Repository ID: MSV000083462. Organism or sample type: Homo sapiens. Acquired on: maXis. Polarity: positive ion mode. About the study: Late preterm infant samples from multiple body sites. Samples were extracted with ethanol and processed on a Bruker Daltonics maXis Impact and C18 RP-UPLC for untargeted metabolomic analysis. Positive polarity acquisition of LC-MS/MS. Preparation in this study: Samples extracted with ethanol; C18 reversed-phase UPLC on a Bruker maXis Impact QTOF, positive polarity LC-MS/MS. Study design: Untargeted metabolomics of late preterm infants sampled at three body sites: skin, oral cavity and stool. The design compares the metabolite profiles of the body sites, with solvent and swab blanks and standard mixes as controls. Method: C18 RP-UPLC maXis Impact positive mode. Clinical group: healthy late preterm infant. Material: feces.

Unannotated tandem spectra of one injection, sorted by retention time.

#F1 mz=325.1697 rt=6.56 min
data = [(93.067,5.23),(98.980,43.63),(105.030,37.28),(106.031,5.17),(108.998,5.17),(110.981,18.71),(136.997,34.40),(138.975,67.43),(156.986,100.00),(157.991,6.22),(178.998,6.22),(197.006,15.44),(213.049,10.10),(215.019,8.43)]

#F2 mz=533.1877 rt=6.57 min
data = [(105.030,85.06),(106.034,6.21),(163.071,69.34),(164.074,8.17),(197.007,7.12),(215.017,10.75),(359.070,4.39),(362.118,75.98),(363.122,9.45),(399.102,9.77),(503.124,100.00),(504.128,30.54),(505.129,6.51),(521.134,12.25)]

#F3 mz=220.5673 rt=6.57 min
data = [(77.035,10.01),(95.046,21.85),(105.031,81.35),(106.036,6.49),(116.997,7.42),(132.971,5.19),(150.980,18.57),(160.988,12.04),(168.991,11.27),(178.996,40.53),(197.007,71.48),(198.011,7.42),(215.017,100.00),(216.019,9.44)]

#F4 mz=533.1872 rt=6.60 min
data = [(105.030,100.00),(106.034,7.21),(163.071,81.84),(164.074,8.78),(178.996,5.85),(197.007,7.37),(215.017,14.11),(362.118,77.05),(363.121,9.42),(399.100,8.72),(503.125,100.00),(504.127,31.15),(521.134,11.27),(531.350,7.45)]

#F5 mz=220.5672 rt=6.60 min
data = [(77.036,11.83),(95.045,10.87),(105.031,62.35),(116.998,4.52),(150.980,16.39),(160.985,15.82),(168.989,9.70),(178.996,28.22),(197.007,61.47),(198.010,5.87),(209.016,4.52),(215.016,100.00),(216.022,5.30)]

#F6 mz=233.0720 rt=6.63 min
data = [(77.037,7.25),(95.046,10.72),(105.030,70.46),(106.035,5.91),(116.998,5.89),(160.986,12.22),(178.997,36.13),(197.007,67.09),(198.011,7.86),(215.016,100.00),(216.018,8.88)]

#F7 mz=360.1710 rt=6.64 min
data = [(105.031,100.00),(106.033,8.29),(163.071,95.70),(164.075,11.50),(197.008,7.76),(215.015,8.56)]

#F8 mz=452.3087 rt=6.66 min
data = [(89.057,23.62),(101.094,6.40),(107.066,8.66),(111.041,15.61),(145.118,28.81),(155.066,100.00),(156.069,9.37),(157.081,26.49),(163.128,41.80),(173.076,12.95),(217.101,16.36),(255.152,9.80),(261.125,8.30),(317.186,25.27)]

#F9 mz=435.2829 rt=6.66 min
data = [(89.057,15.27),(101.092,6.02),(107.067,5.82),(111.040,15.09),(145.118,9.02),(155.066,100.00),(156.069,8.45),(157.082,16.92),(163.127,18.54),(173.076,14.09),(217.100,8.62),(261.127,5.08),(317.187,8.53)]

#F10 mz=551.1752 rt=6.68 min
data = [(105.030,10.00),(149.055,100.00),(150.058,9.66),(193.080,6.51)]

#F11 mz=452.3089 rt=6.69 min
data = [(89.057,23.71),(101.093,9.52),(105.030,14.00),(111.039,9.25),(145.118,25.98),(149.055,7.70),(155.066,100.00),(157.082,25.37),(163.129,33.18),(173.074,11.63),(217.101,17.20),(255.152,9.22),(295.067,9.08),(317.184,16.63)]

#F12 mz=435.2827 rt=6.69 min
data = [(89.058,14.82),(101.093,9.66),(105.030,12.70),(107.067,6.52),(111.041,17.43),(145.118,11.09),(155.065,100.00),(156.067,6.76),(157.082,24.13),(163.071,12.20),(163.128,15.76),(173.074,16.08),(217.100,6.76),(317.186,6.56)]

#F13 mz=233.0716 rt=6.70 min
data = [(77.036,4.75),(95.045,7.18),(105.030,55.32),(106.034,6.34),(160.987,13.99),(178.996,37.26),(197.007,66.36),(198.009,8.68),(215.017,100.00),(216.021,8.26)]

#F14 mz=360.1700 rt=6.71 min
data = [(105.030,97.27),(106.033,6.21),(163.071,100.00),(164.074,8.54),(178.997,4.14),(197.007,7.00),(215.017,10.95)]

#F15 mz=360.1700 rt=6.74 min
data = [(105.030,96.34),(106.033,6.34),(163.071,100.00),(164.074,8.76),(197.006,6.96),(215.016,10.42)]

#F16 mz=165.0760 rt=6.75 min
data = [(77.036,23.32),(95.046,31.01),(105.032,100.00),(106.035,15.32)]

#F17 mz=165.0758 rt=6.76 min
data = [(77.036,22.00),(95.046,31.40),(105.032,100.00),(106.034,17.53)]

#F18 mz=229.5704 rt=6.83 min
data = [(95.046,9.56),(105.030,68.02),(106.034,5.36),(160.986,13.39),(178.995,35.01),(197.005,64.36),(215.015,100.00)]

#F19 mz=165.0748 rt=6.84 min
data = [(77.035,25.68),(95.045,38.65),(105.031,100.00),(106.034,14.28)]

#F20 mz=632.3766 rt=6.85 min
data = [(87.041,15.14),(89.056,62.94),(102.064,23.75),(121.060,25.73),(124.076,21.19),(133.081,100.00),(144.072,13.76),(147.075,15.09),(177.106,45.43),(247.197,29.93),(291.220,26.05),(365.121,17.07),(407.190,15.99),(451.213,21.34)]

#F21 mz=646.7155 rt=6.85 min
data = [(89.056,62.30),(102.064,21.95),(121.060,32.96),(124.076,27.05),(133.081,100.00),(144.072,15.88),(165.084,17.30),(166.085,13.68),(177.106,47.36),(247.197,37.18),(291.222,24.95),(407.189,18.35),(451.212,22.84),(495.238,13.45)]

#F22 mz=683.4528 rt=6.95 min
data = [(89.062,55.50),(102.071,18.45),(121.068,34.50),(124.084,20.62),(133.090,91.71),(147.085,16.92),(165.096,21.63),(166.096,13.26),(177.118,42.54),(247.213,55.53),(291.242,37.04),(680.421,100.00),(680.924,71.49),(681.425,40.06)]

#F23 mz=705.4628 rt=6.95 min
data = [(89.062,50.12),(121.068,25.87),(124.084,17.73),(133.090,90.34),(144.082,17.43),(165.096,16.82),(166.096,15.37),(177.118,42.49),(247.213,52.18),(291.241,37.26),(451.244,15.05),(702.435,100.00),(702.937,74.14),(703.439,37.07)]

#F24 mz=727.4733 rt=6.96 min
data = [(89.062,55.14),(121.068,29.35),(124.084,20.87),(133.090,100.00),(144.082,24.41),(165.095,20.75),(166.095,20.87),(177.117,52.32),(247.214,65.88),(291.240,47.25),(451.244,18.15),(724.449,95.77),(724.952,78.78),(725.454,41.30)]

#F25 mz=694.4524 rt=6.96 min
data = [(89.062,52.42),(121.068,22.22),(133.090,100.00),(144.082,26.26),(147.084,18.65),(165.096,20.93),(166.096,18.98),(177.118,54.55),(247.213,60.02),(291.241,50.48),(407.216,28.71),(451.245,31.53),(495.272,25.33),(669.400,19.51)]

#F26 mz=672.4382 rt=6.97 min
data = [(89.062,54.15),(121.068,30.47),(133.090,100.00),(144.081,28.96),(147.085,22.47),(165.096,16.36),(166.096,22.51),(177.118,49.78),(221.146,18.21),(247.213,66.41),(291.241,50.68),(407.216,31.27),(451.245,35.08),(495.271,27.64)]

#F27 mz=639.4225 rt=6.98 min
data = [(89.062,41.47),(102.071,13.05),(121.068,28.92),(124.084,13.16),(133.090,62.05),(144.082,11.62),(147.085,12.09),(165.097,12.62),(177.118,25.47),(247.214,41.16),(291.243,25.58),(636.396,100.00),(636.898,66.26),(637.400,33.37)]

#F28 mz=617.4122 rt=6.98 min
data = [(89.062,33.75),(102.071,12.73),(121.068,32.71),(124.085,12.84),(133.090,58.42),(144.081,9.40),(147.085,12.51),(165.096,16.43),(177.119,23.78),(247.214,39.68),(291.242,20.20),(614.382,100.00),(614.884,63.09),(615.386,30.43)]

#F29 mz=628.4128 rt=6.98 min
data = [(89.062,64.06),(121.069,37.45),(133.090,100.00),(144.082,20.13),(147.085,20.15),(165.096,19.48),(166.097,20.53),(177.118,48.93),(247.214,60.99),(291.242,39.31),(363.191,16.75),(407.218,37.23),(451.245,41.11),(495.273,29.79)]

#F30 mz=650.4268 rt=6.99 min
data = [(89.062,55.30),(121.069,33.04),(133.090,100.00),(144.082,23.95),(147.085,17.10),(165.097,21.21),(177.118,48.27),(247.214,57.95),(291.242,43.40),(337.117,28.97),(407.218,28.25),(451.244,36.90),(495.271,24.51),(625.373,20.59)]

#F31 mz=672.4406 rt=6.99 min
data = [(89.063,50.10),(121.069,33.40),(133.090,100.00),(144.082,25.59),(147.084,19.46),(177.118,46.68),(221.146,17.63),(247.214,53.12),(291.243,48.29),(407.218,30.83),(451.246,30.76),(647.385,26.95),(647.891,19.30),(669.409,23.36)]

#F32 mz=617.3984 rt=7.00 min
data = [(89.062,7.30),(102.071,2.74),(121.069,6.07),(124.085,2.78),(133.090,11.77),(165.097,2.88),(177.118,4.88),(247.214,7.52),(291.242,4.03),(540.022,2.94),(614.381,19.65),(614.883,13.85),(615.385,5.97),(617.391,100.00)]

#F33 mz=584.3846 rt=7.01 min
data = [(85.104,20.08),(89.062,62.55),(121.068,34.11),(133.090,100.00),(144.082,23.10),(147.085,30.27),(166.096,19.74),(177.118,41.92),(247.214,60.99),(291.240,50.10),(407.218,35.23),(451.243,46.48),(495.274,37.35),(581.350,29.17)]

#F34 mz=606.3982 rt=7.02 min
data = [(89.062,71.42),(121.068,40.73),(133.090,100.00),(144.082,21.13),(147.085,35.27),(177.118,48.63),(247.214,54.87),(291.242,44.31),(363.188,17.50),(407.216,44.85),(451.245,36.97),(495.272,26.53),(581.342,25.75),(603.368,20.01)]

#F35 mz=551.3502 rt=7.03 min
data = [(89.062,6.84),(121.068,7.97),(133.090,9.07),(144.082,2.24),(165.097,3.05),(177.118,4.79),(247.213,6.39),(291.241,2.74),(451.242,2.42),(548.339,22.02),(548.840,16.48),(549.340,9.45),(549.844,2.38),(551.348,100.00)]

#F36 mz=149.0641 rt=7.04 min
data = [(77.041,25.49),(95.051,31.84),(105.038,100.00),(106.040,12.95),(149.063,26.39)]

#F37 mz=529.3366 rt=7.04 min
data = [(89.062,7.81),(121.068,9.31),(133.090,8.61),(147.085,2.61),(177.117,4.62),(247.214,6.92),(291.243,2.62),(407.218,3.20),(451.243,3.11),(495.273,2.39),(526.325,23.19),(526.827,18.80),(527.330,7.34),(529.334,100.00)]

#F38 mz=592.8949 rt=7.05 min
data = [(89.062,59.77),(121.068,57.79),(133.090,100.00),(144.081,34.84),(147.085,25.43),(149.101,17.75),(165.097,32.95),(166.095,21.75),(177.117,46.31),(247.213,62.07),(291.241,37.34),(407.214,24.32),(451.244,30.74),(495.273,19.14)]

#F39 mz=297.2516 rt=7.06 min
data = [(81.072,12.79),(93.072,8.69),(95.088,23.14),(107.089,6.85),(109.104,15.72),(121.105,9.14),(135.121,8.84),(141.132,8.26),(169.128,14.99),(169.164,37.40),(170.167,5.06),(183.144,100.00),(184.146,8.70),(251.246,16.86)]

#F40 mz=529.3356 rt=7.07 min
data = [(89.062,6.28),(121.069,11.54),(133.090,9.00),(165.096,3.57),(177.120,3.45),(233.084,4.93),(247.213,7.13),(451.243,3.50),(526.324,21.26),(526.662,3.59),(526.827,13.95),(526.993,4.09),(527.332,8.67),(529.334,100.00)]

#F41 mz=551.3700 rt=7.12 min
data = [(89.063,2.08),(121.069,1.71),(133.090,2.65),(144.082,0.69),(149.101,0.72),(177.119,1.78),(407.216,0.82),(451.248,0.81),(465.266,0.84),(495.274,0.70),(548.343,2.57),(548.844,1.74),(549.349,1.90),(551.375,100.00)]

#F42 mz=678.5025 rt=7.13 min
data = [(89.062,13.70),(121.068,4.85),(133.091,27.44),(165.097,6.18),(177.118,12.23),(247.214,15.62),(261.232,4.46),(291.243,17.10),(337.117,44.78),(338.120,7.47),(365.150,100.00),(366.153,23.66),(661.471,4.98),(678.498,8.51)]

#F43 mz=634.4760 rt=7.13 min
data = [(89.063,61.57),(121.069,31.18),(133.091,100.00),(147.086,18.59),(165.097,25.63),(177.119,53.03),(247.215,87.84),(248.218,18.65),(261.232,16.87),(291.242,73.29),(292.247,20.10),(337.117,95.02),(338.121,20.32),(617.445,26.78)]

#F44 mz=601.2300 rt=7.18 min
data = [(89.063,2.17),(133.091,3.81),(177.120,1.82),(233.089,17.97),(234.093,2.45),(261.121,1.64),(261.232,1.98),(365.153,2.78),(381.111,23.19),(382.114,4.47),(479.189,7.42),(480.192,2.20),(599.381,4.43),(601.230,100.00)]

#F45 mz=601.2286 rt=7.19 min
data = [(89.063,3.10),(133.092,4.21),(177.120,1.81),(233.088,17.48),(234.092,1.94),(261.120,2.43),(261.232,1.41),(365.152,2.92),(381.110,19.75),(382.114,4.92),(479.187,13.20),(480.189,3.30),(599.380,4.30),(601.229,100.00)]

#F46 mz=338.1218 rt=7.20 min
data = [(105.038,18.69),(149.020,20.30),(161.071,35.07),(163.032,32.39),(189.049,28.48),(207.062,32.22),(215.034,22.60),(233.079,27.23),(249.127,19.75),(251.089,51.78),(277.111,46.81),(318.220,29.18),(321.134,21.72),(338.123,100.00)]

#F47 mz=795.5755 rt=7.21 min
data = [(89.063,0.71),(133.090,1.55),(177.120,0.68),(792.622,0.53),(793.501,0.91),(793.562,1.33),(795.576,100.00)]

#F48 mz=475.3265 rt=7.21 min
data = [(89.063,7.87),(133.091,8.54),(177.119,5.18),(233.078,3.03),(251.094,2.96),(277.106,3.56),(472.318,36.40),(472.818,31.27),(473.363,69.19),(473.820,3.88),(475.326,100.00)]

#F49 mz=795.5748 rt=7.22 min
data = [(89.062,0.75),(133.091,1.04),(177.119,0.57),(793.503,0.59),(793.557,1.18),(794.008,0.55),(795.576,100.00)]

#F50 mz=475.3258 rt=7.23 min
data = [(89.063,9.51),(133.091,8.82),(154.094,4.71),(177.118,4.35),(251.090,6.23),(450.305,4.00),(472.317,30.71),(472.818,25.66),(473.364,94.97),(475.326,100.00)]

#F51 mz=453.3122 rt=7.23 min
data = [(89.063,6.68),(124.086,3.38),(133.091,10.36),(135.124,3.45),(207.064,7.24),(240.124,4.36),(251.066,7.24),(251.094,4.62),(277.108,4.55),(428.286,3.53),(450.303,52.64),(450.806,41.48),(451.298,13.38),(453.312,100.00)]

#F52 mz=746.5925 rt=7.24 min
data = [(85.105,9.50),(87.048,8.91),(89.063,32.54),(113.137,6.94),(117.095,9.50),(127.153,6.74),(133.091,100.00),(177.120,47.00),(221.147,14.94),(271.273,7.36),(315.303,8.91),(729.562,23.91),(730.573,9.69),(746.592,59.28)]

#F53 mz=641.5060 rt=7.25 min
data = [(85.104,12.36),(87.046,7.15),(89.063,57.81),(99.119,7.25),(133.091,100.00),(134.095,7.97),(144.081,6.56),(177.119,51.66),(221.147,11.02),(261.232,11.82),(305.259,9.68),(638.410,6.20),(639.431,79.15),(639.913,7.40)]

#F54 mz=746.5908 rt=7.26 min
data = [(71.088,7.37),(85.103,10.28),(89.063,38.87),(113.137,7.43),(127.151,8.67),(133.091,100.00),(134.094,7.51),(177.119,58.89),(221.146,17.38),(271.273,9.21),(315.302,9.27),(729.562,28.00),(730.565,13.72),(746.590,55.76)]

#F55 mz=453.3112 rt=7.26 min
data = [(89.061,6.46),(133.091,15.47),(177.118,6.26),(207.062,7.84),(241.223,4.54),(251.065,6.31),(251.090,11.07),(277.106,6.75),(296.205,4.37),(450.303,72.36),(450.805,32.40),(451.309,11.97),(451.805,5.32),(453.310,100.00)]

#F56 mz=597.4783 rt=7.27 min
data = [(85.104,16.27),(89.063,68.85),(90.066,5.84),(105.037,6.28),(117.095,7.70),(133.091,100.00),(149.066,14.39),(163.081,16.82),(177.119,35.60),(221.145,8.37),(233.086,30.71),(381.109,19.60),(479.184,13.77),(595.403,86.87)]

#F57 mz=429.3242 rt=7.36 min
data = [(89.060,1.45),(133.089,0.79),(161.067,0.67),(177.114,0.52),(207.057,0.71),(233.072,0.59),(251.083,1.02),(274.184,0.88),(277.100,1.06),(406.267,0.90),(406.766,0.75),(429.324,100.00)]

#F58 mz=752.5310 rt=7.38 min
data = [(751.527,100.00),(752.530,39.67)]

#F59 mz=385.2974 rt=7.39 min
data = [(89.061,3.48),(161.066,2.64),(163.027,2.77),(181.043,2.89),(189.044,1.97),(207.056,4.86),(233.071,6.90),(251.084,9.40),(277.102,10.07),(321.123,2.74),(362.237,6.77),(362.743,3.08),(365.151,2.69),(385.297,100.00)]

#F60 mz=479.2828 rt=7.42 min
data = [(89.061,4.53),(133.087,5.33),(137.001,44.26),(147.021,4.73),(191.013,17.25),(193.065,6.30),(200.997,8.89),(219.008,100.00),(220.013,7.61),(237.018,9.71),(275.071,7.13),(293.082,8.61),(349.145,6.15),(477.322,4.39)]

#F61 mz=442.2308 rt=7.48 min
data = [(152.996,11.71),(177.031,16.44),(179.071,67.33),(180.992,34.03),(217.977,17.75),(246.008,12.10),(259.038,55.27),(274.040,11.41),(287.106,14.25),(315.101,68.55),(333.112,45.87),(343.169,17.52),(371.164,14.40),(389.176,100.00)]

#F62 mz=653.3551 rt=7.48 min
data = [(133.087,17.19),(217.977,18.46),(230.158,15.27),(246.008,40.55),(274.041,85.50),(302.072,92.68),(330.104,100.00),(358.137,72.85),(386.168,63.67),(386.669,25.71),(414.199,52.29),(414.699,17.72),(442.231,61.33),(442.733,25.27)]

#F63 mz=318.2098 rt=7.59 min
data = [(105.034,35.38),(106.038,24.04),(149.062,100.00),(150.065,66.31),(161.067,20.58),(163.029,19.01),(181.039,10.95),(183.080,10.00),(207.056,36.18),(227.105,18.13),(233.071,22.46),(251.085,42.80),(277.100,27.12),(318.211,98.24)]

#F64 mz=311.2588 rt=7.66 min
data = [(105.035,42.02),(149.062,100.00),(311.259,14.51)]

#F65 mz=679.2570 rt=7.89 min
data = [(337.107,43.55),(338.111,7.43),(365.139,100.00),(366.143,21.35),(677.487,66.75)]

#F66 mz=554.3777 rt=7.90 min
data = [(85.104,0.92),(89.060,1.08),(117.091,2.39),(133.088,1.80),(175.138,1.47),(177.114,0.90),(331.218,1.63),(389.256,1.13),(551.291,1.28),(551.369,3.83),(551.868,3.09),(552.368,1.76),(554.377,100.00)]

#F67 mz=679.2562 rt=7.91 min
data = [(337.108,48.58),(338.112,9.34),(365.140,100.00),(366.143,21.62),(677.487,74.22)]

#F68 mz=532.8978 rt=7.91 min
data = [(87.046,13.92),(99.082,11.20),(100.085,5.43),(108.087,5.70),(115.077,13.51),(117.092,20.09),(121.067,5.63),(157.120,7.40),(175.131,5.77),(276.166,5.36),(529.355,8.15),(530.366,18.13),(531.298,6.59),(531.380,100.00)]

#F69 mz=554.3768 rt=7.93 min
data = [(117.091,1.82),(175.134,1.48),(176.138,1.16),(233.179,1.22),(313.204,1.88),(371.250,1.20),(389.249,1.04),(447.297,0.99),(551.372,5.26),(551.874,2.81),(552.364,1.67),(554.377,100.00)]

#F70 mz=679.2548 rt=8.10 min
data = [(337.108,44.34),(338.110,9.01),(365.139,100.00),(366.142,25.15)]

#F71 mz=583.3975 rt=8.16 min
data = [(117.092,2.72),(157.103,1.09),(175.132,1.38),(233.175,1.18),(267.160,1.41),(389.255,1.00),(447.292,1.64),(505.336,1.15),(558.033,0.77),(563.384,1.13),(580.384,1.86),(580.892,2.25),(581.384,1.43),(583.399,100.00)]

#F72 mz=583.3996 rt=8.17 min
data = [(99.080,1.08),(117.092,3.06),(175.134,1.78),(186.127,1.32),(267.155,1.86),(277.073,1.35),(389.255,2.10),(447.297,1.82),(563.379,1.32),(580.395,3.27),(580.886,1.58),(581.398,1.30),(581.883,1.12),(583.398,100.00)]

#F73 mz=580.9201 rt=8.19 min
data = [(152.997,4.46),(162.980,5.60),(180.992,39.11),(199.002,9.72),(216.993,5.55),(219.005,5.60),(235.003,30.86),(237.055,6.65),(244.986,14.83),(262.997,100.00),(264.002,6.99),(319.060,16.43),(393.132,5.94),(449.198,7.71)]

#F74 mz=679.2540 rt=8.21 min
data = [(337.107,48.95),(338.107,7.48),(365.139,100.00),(366.143,22.57)]

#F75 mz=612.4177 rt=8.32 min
data = [(117.092,4.69),(155.073,1.33),(175.136,3.09),(180.989,2.47),(233.176,1.41),(269.138,2.28),(315.099,2.12),(331.101,1.24),(543.238,1.39),(609.349,2.87),(609.417,1.96),(609.912,1.36),(610.404,1.77),(612.419,100.00)]

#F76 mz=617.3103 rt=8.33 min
data = [(179.070,12.94),(259.035,13.62),(269.137,27.42),(315.098,32.42),(389.172,9.95),(393.974,10.12),(415.973,8.84),(455.990,9.95),(475.996,11.07),(477.992,16.37),(540.010,48.51),(558.020,17.64),(561.248,11.46),(617.310,100.00)]

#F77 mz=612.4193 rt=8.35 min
data = [(117.090,2.06),(175.135,2.58),(180.992,3.05),(233.175,1.70),(259.035,1.42),(269.139,2.88),(283.265,1.54),(315.102,3.00),(389.251,1.37),(561.243,1.24),(609.337,2.55),(609.410,1.27),(610.346,2.06),(612.418,100.00)]

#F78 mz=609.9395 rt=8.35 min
data = [(117.091,100.00),(175.134,64.87),(180.991,73.90),(255.161,27.35),(265.122,22.65),(283.264,66.49),(313.207,22.29),(371.245,36.95),(389.258,30.43),(417.243,23.92),(447.295,45.82),(505.346,38.23),(563.380,38.41),(607.427,47.65)]

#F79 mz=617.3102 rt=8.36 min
data = [(179.068,15.48),(259.037,11.28),(269.138,24.56),(315.099,32.18),(389.173,13.73),(393.972,11.63),(455.991,14.04),(475.997,10.36),(477.992,18.91),(540.009,46.46),(558.018,21.75),(561.245,11.03),(613.921,14.04),(617.310,100.00)]

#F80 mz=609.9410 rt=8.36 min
data = [(117.092,100.00),(175.136,81.04),(180.989,43.41),(209.058,60.20),(255.164,33.27),(265.122,50.46),(283.267,56.00),(389.256,53.90),(417.245,33.63),(447.300,37.47),(505.336,43.96),(553.262,30.77),(563.381,27.53),(607.414,26.95)]

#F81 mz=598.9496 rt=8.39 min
data = [(89.060,29.86),(117.091,100.00),(133.086,23.54),(175.135,76.07),(180.991,40.75),(233.178,21.30),(255.158,24.28),(313.201,46.80),(315.098,29.49),(331.212,22.61),(389.258,58.89),(447.294,62.06),(505.336,62.99),(563.381,57.13)]

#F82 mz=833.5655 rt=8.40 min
data = [(133.086,0.86),(177.114,1.21),(184.075,5.00),(309.282,4.36),(310.283,5.51),(311.290,1.30),(365.133,0.95),(830.603,0.97),(831.488,1.38),(831.549,1.85),(831.964,1.68),(833.566,100.00)]

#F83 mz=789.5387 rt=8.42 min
data = [(133.087,1.25),(184.074,17.18),(185.076,0.73),(309.282,4.54),(310.285,2.94),(311.289,1.45),(337.107,1.23),(365.139,1.08),(445.235,2.47),(551.327,1.94),(787.482,1.27),(787.578,0.88),(787.954,0.77),(789.538,100.00)]

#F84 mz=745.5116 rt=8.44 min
data = [(89.059,0.53),(184.076,3.78),(309.281,1.89),(310.283,2.63),(311.288,0.97),(742.488,0.57),(743.476,0.81),(745.512,100.00)]

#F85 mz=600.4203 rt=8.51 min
data = [(115.075,100.00),(116.079,11.35),(117.090,12.82),(157.125,8.34),(173.119,8.83),(261.117,8.89),(311.184,20.06),(329.196,13.87),(365.142,27.05),(369.226,9.88),(387.234,20.86),(427.271,14.97),(445.280,21.53),(597.401,10.68)]

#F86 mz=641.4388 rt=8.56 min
data = [(117.092,3.95),(175.134,2.11),(233.176,1.25),(255.157,1.11),(325.200,5.93),(326.201,1.13),(331.212,1.07),(337.107,5.45),(389.253,2.01),(447.295,2.10),(621.417,1.33),(638.934,1.23),(639.402,1.27),(641.439,100.00)]

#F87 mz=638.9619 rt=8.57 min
data = [(117.091,84.08),(175.133,79.00),(186.128,33.79),(233.179,26.83),(297.282,31.54),(309.276,18.76),(313.198,25.59),(325.199,100.00),(337.105,93.41),(389.250,33.67),(447.295,32.18),(505.337,29.81),(563.376,28.20),(621.427,19.13)]

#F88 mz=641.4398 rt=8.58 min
data = [(117.092,3.77),(157.106,1.04),(175.134,1.97),(233.179,1.66),(313.204,1.47),(325.202,5.50),(331.216,1.06),(337.107,4.29),(389.255,1.36),(447.299,2.19),(505.336,1.90),(563.385,1.04),(621.421,1.50),(641.439,100.00)]

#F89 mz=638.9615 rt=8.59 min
data = [(117.092,100.00),(157.105,46.14),(175.133,68.12),(233.177,46.29),(313.202,37.08),(325.202,92.43),(326.209,24.44),(331.212,29.39),(337.107,73.68),(389.255,51.46),(447.295,48.88),(505.338,38.96),(563.372,25.20),(621.423,33.01)]

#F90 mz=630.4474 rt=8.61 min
data = [(99.082,31.59),(115.075,21.02),(117.091,100.00),(157.104,21.85),(157.121,22.01),(175.134,81.49),(233.175,44.58),(313.202,24.08),(331.211,47.34),(389.253,72.27),(447.296,69.78),(505.337,67.72),(563.379,44.58),(621.421,39.67)]

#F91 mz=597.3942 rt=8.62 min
data = [(87.043,4.04),(117.091,1.88),(261.133,2.29),(337.105,5.00),(341.190,2.41),(389.250,2.13),(475.293,2.13),(564.385,2.04),(574.392,3.99),(574.895,2.75),(594.359,2.09),(595.335,1.88),(595.392,3.79),(597.394,100.00)]
